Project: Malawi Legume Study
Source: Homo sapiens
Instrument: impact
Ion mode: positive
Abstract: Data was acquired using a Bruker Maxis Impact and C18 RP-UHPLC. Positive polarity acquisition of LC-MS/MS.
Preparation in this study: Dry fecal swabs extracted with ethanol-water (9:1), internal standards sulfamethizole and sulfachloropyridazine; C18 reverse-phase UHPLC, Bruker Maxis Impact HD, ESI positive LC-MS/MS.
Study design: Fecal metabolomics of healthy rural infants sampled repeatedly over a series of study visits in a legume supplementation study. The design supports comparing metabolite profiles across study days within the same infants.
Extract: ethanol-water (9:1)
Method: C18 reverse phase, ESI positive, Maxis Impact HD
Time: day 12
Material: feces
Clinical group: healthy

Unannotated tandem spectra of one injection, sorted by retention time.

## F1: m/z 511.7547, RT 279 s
85.0275 / 1349, 93.0676 / 554, 105.0694 / 848, 129.0986 / 554, 174.0356 / 588, 201.0087 / 605, 217.1982 / 796, 217.8577 / 519, 219.0164 / 674, 229.1980 / 657, 236.1191 / 657, 261.0337 / 761, 279.0464 / 640, 293.0177 / 588, 296.9094 / 519, 308.9766 / 519, 335.0259 / 813, 405.3548 / 536, 481.0872 / 2007, 491.2364 / 952, 492.0039 / 588, 492.2527 / 657, 499.0030 / 571, 500.2466 / 10000, 500.7473 / 6123, 501.2521 / 1782, 501.7484 / 1159, 503.2557 / 709

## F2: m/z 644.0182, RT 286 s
111.0694 / 1055, 121.0586 / 952, 142.9379 / 952, 145.1017 / 1021, 149.0581 / 884, 170.0132 / 952, 175.0086 / 850, 182.0496 / 952, 212.0428 / 1021, 251.0757 / 986, 259.1300 / 884, 342.0264 / 816, 343.8604 / 816, 359.1190 / 1327, 439.2083 / 816, 468.1679 / 884, 542.8143 / 919, 545.9967 / 986, 549.2509 / 919, 561.0128 / 919, 562.4673 / 952, 575.2925 / 850, 577.0107 / 986, 614.9736 / 884, 639.9565 / 884, 641.0209 / 1871, 641.2566 / 1021, 644.0103 / 10000

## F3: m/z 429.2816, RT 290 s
83.0590 / 677, 111.1146 / 871, 129.0665 / 677, 145.1013 / 710, 157.1260 / 1000, 167.1050 / 710, 174.0451 / 742, 191.1177 / 742, 194.9235 / 806, 199.9620 / 774, 211.0260 / 871, 213.1452 / 806, 239.1109 / 806, 244.0757 / 774, 260.0842 / 1097, 285.1846 / 871, 291.9847 / 839, 325.2894 / 742, 342.9152 / 871, 358.9242 / 774, 370.9014 / 677, 403.9607 / 806, 409.3239 / 871, 409.3798 / 677, 411.6522 / 1451, 413.3121 / 1161, 414.3185 / 677, 429.2802 / 10000

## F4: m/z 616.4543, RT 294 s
117.0887 / 3396, 185.9481 / 2783, 241.9420 / 3208, 243.9401 / 6509, 245.9395 / 4104, 247.9328 / 8867, 248.9172 / 4858, 267.9379 / 4622, 269.9405 / 5000, 285.9481 / 4199, 287.9500 / 9858, 289.9505 / 6084, 290.9251 / 2737, 309.9538 / 3066, 329.9582 / 4104, 331.9549 / 10000, 332.9404 / 3020, 333.9454 / 2737, 351.9589 / 3113, 373.9644 / 3442, 393.9684 / 5708, 413.9764 / 6084, 455.9857 / 3821, 475.9954 / 6040, 477.9808 / 6743, 540.0047 / 8960, 558.0187 / 6460, 599.4329 / 3726

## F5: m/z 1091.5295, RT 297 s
219.9516 / 850, 332.1095 / 1177, 359.1479 / 1372, 364.9502 / 686, 393.3459 / 719, 445.1208 / 1569, 447.1346 / 719, 463.1189 / 751, 489.1383 / 1242, 495.8573 / 784, 507.1343 / 5459, 508.1373 / 1405, 509.1381 / 1993, 531.1473 / 784, 621.3601 / 1013, 682.1426 / 784, 692.1594 / 817, 752.1435 / 719, 754.0344 / 948, 762.0961 / 719, 889.3105 / 883, 964.4721 / 850, 972.2056 / 915, 982.4055 / 719, 987.5131 / 784, 1058.9895 / 719, 1082.7365 / 1046, 1091.5397 / 10000

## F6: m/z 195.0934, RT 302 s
95.0448 / 1884, 107.0471 / 925, 121.0308 / 1610, 134.9626 / 719, 135.0437 / 3186, 136.0830 / 685, 141.9917 / 1199, 149.0616 / 3391, 167.0716 / 10000, 168.0762 / 1027, 168.9927 / 616, 172.9509 / 822, 173.0132 / 959

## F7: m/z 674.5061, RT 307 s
116.0761 / 2581, 117.0738 / 4194, 117.0908 / 5591, 167.0140 / 2903, 175.1322 / 2795, 233.1743 / 5913, 237.0234 / 4194, 281.9767 / 3225, 311.9349 / 2581, 353.2386 / 3010, 364.1536 / 2688, 365.1321 / 3333, 367.2140 / 2473, 370.1383 / 2581, 371.0264 / 2581, 432.1734 / 2473, 434.1849 / 2688, 450.2571 / 3118, 465.3413 / 3872, 478.9501 / 2581, 482.5406 / 2903, 494.3516 / 2581, 508.9009 / 2903, 591.1177 / 3440, 595.6393 / 3440, 643.7161 / 2795, 657.4775 / 9141, 674.5161 / 10000

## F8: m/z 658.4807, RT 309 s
87.0479 / 1409, 99.0796 / 1031, 115.0776 / 1478, 117.0904 / 9932, 118.0924 / 756, 175.1355 / 10000, 220.0271 / 894, 227.1137 / 825, 230.8842 / 928, 233.1752 / 5190, 234.1778 / 1409, 251.1845 / 756, 290.9637 / 859, 291.2267 / 894, 292.2262 / 756, 398.2033 / 756, 399.0336 / 756, 412.9400 / 859, 421.0432 / 997, 480.9948 / 825, 483.3518 / 790, 526.1115 / 756, 587.6279 / 859, 593.6292 / 1478, 599.4588 / 962, 606.9734 / 825, 614.1281 / 894, 658.4756 / 859

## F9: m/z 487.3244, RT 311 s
137.0918 / 1486, 145.0467 / 743, 176.0302 / 867, 221.9234 / 836, 233.0381 / 1083, 262.1035 / 898, 265.1165 / 929, 266.2275 / 681, 285.0628 / 1486, 287.9662 / 1270, 289.9690 / 805, 331.1213 / 867, 335.1615 / 805, 345.1361 / 1022, 358.2711 / 1517, 407.9366 / 959, 411.1999 / 1548, 422.4933 / 805, 429.2146 / 1951, 445.2621 / 898, 447.2242 / 1053, 451.0655 / 712, 465.2256 / 1641, 467.2737 / 712, 471.2642 / 805, 481.3019 / 1146, 485.7580 / 1053, 487.3237 / 10000

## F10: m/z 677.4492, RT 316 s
193.0857 / 488, 237.9785 / 585, 242.0843 / 707, 249.2586 / 683, 265.1656 / 561, 280.9447 / 512, 288.9305 / 659, 298.9871 / 512, 332.1523 / 732, 337.0997 / 1293, 339.0604 / 610, 360.9384 / 488, 365.1308 / 829, 396.0580 / 488, 416.0680 / 561, 424.8904 / 512, 478.9928 / 488, 481.1814 / 659, 494.3609 / 585, 506.9201 / 561, 567.5745 / 610, 615.0277 / 659, 621.1690 / 536, 655.0724 / 659, 659.4799 / 683, 673.3130 / 488, 675.4360 / 488, 677.4487 / 10000

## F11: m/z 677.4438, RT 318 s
115.0866 / 721, 119.0808 / 756, 337.1169 / 825, 338.1549 / 859, 364.1719 / 687, 365.1320 / 2130, 378.8299 / 928, 422.2066 / 790, 431.0078 / 721, 461.8764 / 653, 497.0409 / 756, 498.3283 / 790, 501.2091 / 962, 515.8567 / 894, 539.4973 / 653, 552.8519 / 997, 567.0294 / 653, 583.1151 / 859, 600.0786 / 721, 606.1618 / 928, 618.1098 / 653, 643.2540 / 790, 653.3561 / 1065, 658.3049 / 790, 675.4164 / 1065, 675.4771 / 825, 675.5269 / 1031, 677.4412 / 10000

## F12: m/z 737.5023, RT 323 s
83.0473 / 240, 86.0961 / 324, 141.0188 / 264, 162.9871 / 312, 210.1292 / 264, 277.9895 / 288, 279.0614 / 336, 336.8470 / 264, 341.6957 / 216, 377.9886 / 288, 396.8409 / 252, 407.0462 / 240, 430.1669 / 228, 474.0045 / 300, 540.8297 / 324, 547.1785 / 252, 563.3873 / 300, 576.2767 / 420, 661.9394 / 324, 680.7550 / 300, 685.1533 / 264, 703.9910 / 240, 717.0413 / 252, 724.2783 / 228, 734.5267 / 324, 735.3008 / 300, 735.4135 / 324, 737.5048 / 10000
